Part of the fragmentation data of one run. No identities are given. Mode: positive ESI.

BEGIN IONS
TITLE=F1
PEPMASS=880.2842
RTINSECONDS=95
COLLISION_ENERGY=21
101.1310 80
112.8956 531
114.8930 290
145.0973 76
155.8207 84
202.0776 566
203.0849 105
289.7421 82
306.7390 109
361.4103 73
363.7451 82
602.0691 77
645.8834 80
789.7378 82
880.2826 999
END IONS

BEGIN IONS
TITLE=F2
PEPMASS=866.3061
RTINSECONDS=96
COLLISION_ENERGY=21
112.8957 644
114.8930 344
150.9746 98
180.8217 93
202.0774 770
203.0850 152
252.9226 105
322.0970 102
325.9915 112
523.7251 90
690.6954 128
755.8151 110
866.3088 999
END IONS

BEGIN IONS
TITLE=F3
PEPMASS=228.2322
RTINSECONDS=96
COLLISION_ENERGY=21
77.8714 54
78.9852 43
142.1825 45
202.0778 283
216.0399 50
228.2319 999
END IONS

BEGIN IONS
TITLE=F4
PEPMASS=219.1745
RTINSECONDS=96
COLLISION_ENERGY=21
87.0728 43
90.0551 65
101.0839 35
168.9936 40
177.0907 42
181.9688 41
202.0777 272
213.1797 43
219.1743 999
END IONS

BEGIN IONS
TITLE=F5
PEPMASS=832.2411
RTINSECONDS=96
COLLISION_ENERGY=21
112.8957 305
114.8933 144
149.0451 85
202.0779 386
221.0849 167
225.0434 59
239.0957 74
281.0512 119
299.0622 175
318.7198 59
355.0703 669
359.0292 66
415.0372 141
429.0905 81
503.1113 85
610.1771 52
696.7000 61
832.2408 999
END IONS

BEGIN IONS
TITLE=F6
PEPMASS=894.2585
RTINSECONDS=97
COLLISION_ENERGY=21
105.8843 118
112.8956 966
114.8931 344
159.8119 118
170.0953 125
233.7792 137
236.2445 165
242.3072 137
305.9939 161
318.3023 141
320.7181 151
473.3637 129
489.3042 151
567.2563 149
641.1711 143
820.3312 195
862.3101 135
894.2572 999
END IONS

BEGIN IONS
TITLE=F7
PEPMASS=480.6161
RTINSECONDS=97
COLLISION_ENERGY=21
53.0785 128
75.9285 143
112.8956 501
114.8930 193
202.0776 999
203.0860 155
225.8736 160
271.2832 138
320.8731 139
400.0703 134
446.8964 139
END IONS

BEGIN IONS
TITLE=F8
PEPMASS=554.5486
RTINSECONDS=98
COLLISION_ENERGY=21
112.8955 684
114.8935 209
160.1460 147
203.0856 999
230.9105 190
319.3762 148
482.5521 152
END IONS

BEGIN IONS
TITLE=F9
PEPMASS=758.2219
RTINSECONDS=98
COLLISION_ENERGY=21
112.8958 70
114.8929 32
149.0446 54
167.0556 71
221.0846 59
225.0426 44
239.0948 63
281.0514 118
295.1032 24
299.0616 349
341.0183 69
355.0698 160
359.0276 166
415.0366 134
429.0878 145
503.1075 131
629.4138 24
758.2212 999
END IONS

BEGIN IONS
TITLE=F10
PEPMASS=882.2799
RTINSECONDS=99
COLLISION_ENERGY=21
112.8957 638
114.8932 486
115.9466 130
117.9014 142
137.9727 126
167.7970 128
203.0849 765
235.0036 137
247.9147 154
319.2365 132
322.7165 148
367.3477 138
409.2673 127
882.2789 999
END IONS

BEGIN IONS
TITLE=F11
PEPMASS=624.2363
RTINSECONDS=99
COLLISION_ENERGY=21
112.8956 620
198.0286 300
221.0841 394
277.2410 392
624.2372 999
END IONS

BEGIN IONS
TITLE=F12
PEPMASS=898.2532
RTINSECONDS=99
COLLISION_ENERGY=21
112.8955 751
114.8931 483
248.0822 192
294.8049 152
322.7131 188
347.0133 142
655.6702 158
764.3682 160
898.2585 999
END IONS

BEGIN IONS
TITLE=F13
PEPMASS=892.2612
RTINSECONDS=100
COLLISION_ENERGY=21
112.8956 780
114.8932 237
203.0857 681
253.2585 102
256.7284 105
272.2263 100
283.8588 113
302.7451 151
318.7210 157
357.6741 86
676.8973 107
892.2628 999
END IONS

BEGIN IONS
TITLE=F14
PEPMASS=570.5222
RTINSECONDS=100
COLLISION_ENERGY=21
96.1106 150
112.8958 516
114.8928 289
135.0959 159
158.0439 171
168.0235 144
169.0059 163
203.0850 999
332.8517 166
412.3178 167
END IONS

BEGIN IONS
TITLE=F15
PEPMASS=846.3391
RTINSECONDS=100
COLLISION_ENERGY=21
95.8608 148
112.8956 987
114.8931 457
233.8599 199
338.7362 167
410.0845 171
624.9813 175
846.3414 999
END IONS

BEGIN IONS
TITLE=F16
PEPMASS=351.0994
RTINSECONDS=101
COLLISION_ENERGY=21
90.8728 135
318.9422 929
332.9582 344
336.9519 288
351.0995 999
END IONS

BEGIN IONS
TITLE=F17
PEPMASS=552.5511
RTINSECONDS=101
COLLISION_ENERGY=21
102.9289 290
112.8959 999
158.9998 289
304.7451 339
389.0508 331
408.1491 372
END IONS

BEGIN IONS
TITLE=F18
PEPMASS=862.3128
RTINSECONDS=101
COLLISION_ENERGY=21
112.8956 779
114.8929 269
124.9810 97
162.1847 91
196.9805 90
265.9883 94
304.7427 117
306.7395 95
351.1082 97
373.4551 93
709.1390 99
744.3113 110
812.0078 94
827.2823 108
862.3134 999
END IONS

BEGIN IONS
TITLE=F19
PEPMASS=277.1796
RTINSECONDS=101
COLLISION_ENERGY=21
66.8880 45
82.9991 55
83.0706 45
119.9064 48
182.0397 40
187.1902 43
196.0858 40
216.8353 41
235.1692 79
246.9740 72
258.1576 43
262.9704 177
277.1797 999
END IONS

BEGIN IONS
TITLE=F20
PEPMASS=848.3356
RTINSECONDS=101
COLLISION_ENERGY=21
112.8959 460
114.8930 380
203.0860 999
228.0987 119
243.1698 129
243.1860 116
370.0797 117
476.8080 124
525.6110 126
715.8077 126
797.6545 158
848.3392 613
END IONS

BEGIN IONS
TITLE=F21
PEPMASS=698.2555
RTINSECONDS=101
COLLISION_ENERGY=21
78.0687 178
112.8956 287
119.9768 182
211.0087 203
221.0848 474
239.0950 302
295.1023 439
305.0861 182
314.3416 170
369.1212 352
633.9628 177
693.9595 179
698.2524 999
END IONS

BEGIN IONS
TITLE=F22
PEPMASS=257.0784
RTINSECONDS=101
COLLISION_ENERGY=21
58.0435 150
80.9482 200
103.1406 135
195.0126 202
203.0853 999
257.0792 494
END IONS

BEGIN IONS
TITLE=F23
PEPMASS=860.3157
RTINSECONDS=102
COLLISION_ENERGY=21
101.9410 122
112.8955 868
114.8933 319
170.1652 140
211.8291 131
235.1548 121
243.2661 119
302.7447 188
375.0186 129
420.6598 171
605.3998 124
675.4019 141
705.7424 129
860.3135 999
END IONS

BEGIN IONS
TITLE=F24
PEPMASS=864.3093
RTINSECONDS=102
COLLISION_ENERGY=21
112.8957 757
114.8930 306
172.0512 118
195.9623 103
203.0854 759
304.7435 120
392.8710 110
455.2245 116
815.4393 119
864.3073 999
END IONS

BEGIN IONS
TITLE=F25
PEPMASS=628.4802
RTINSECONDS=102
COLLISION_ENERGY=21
112.8957 999
114.8931 369
119.0054 267
236.7934 277
263.8607 238
285.8405 235
368.0511 225
394.8379 215
501.6602 258
516.4045 258
END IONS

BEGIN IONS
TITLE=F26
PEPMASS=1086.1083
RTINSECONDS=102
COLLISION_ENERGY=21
112.8957 999
114.8934 500
194.9794 232
320.9788 297
374.7524 320
385.6708 264
457.8594 267
510.7004 270
611.4557 243
1086.1027 360
END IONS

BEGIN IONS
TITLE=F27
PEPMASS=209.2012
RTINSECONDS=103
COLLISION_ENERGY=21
117.8389 21
149.0233 23
163.0741 22
177.0541 23
184.0436 23
191.1065 30
205.9606 21
209.2012 999
END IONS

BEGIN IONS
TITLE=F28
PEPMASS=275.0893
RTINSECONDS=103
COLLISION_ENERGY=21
51.0601 313
62.9535 229
103.9117 264
199.1664 237
224.9084 255
257.1896 239
275.0896 999
END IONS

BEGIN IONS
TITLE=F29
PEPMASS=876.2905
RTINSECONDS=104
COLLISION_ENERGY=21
103.9203 116
112.8956 792
114.8931 192
173.9115 116
190.0834 122
202.0782 999
203.0839 163
345.9344 130
362.7959 148
405.6822 132
633.8617 141
862.4398 159
876.2878 880
END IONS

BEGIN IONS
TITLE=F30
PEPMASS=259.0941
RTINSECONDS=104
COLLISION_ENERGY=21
59.0382 99
76.9359 110
78.9106 122
86.9969 110
215.0404 246
217.0195 109
245.0508 999
259.0950 656
END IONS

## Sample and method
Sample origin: Homo sapiens; human cytomegalovirus
Mass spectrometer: Thermo Orbitrap Exploris 240
Strain: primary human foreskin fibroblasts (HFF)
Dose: 100 ug/mL
Method: positive mode, reversed phase C18
Treatment: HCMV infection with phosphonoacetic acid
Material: cultured primary fibroblast cells
Time: 72 hours post infection
Study: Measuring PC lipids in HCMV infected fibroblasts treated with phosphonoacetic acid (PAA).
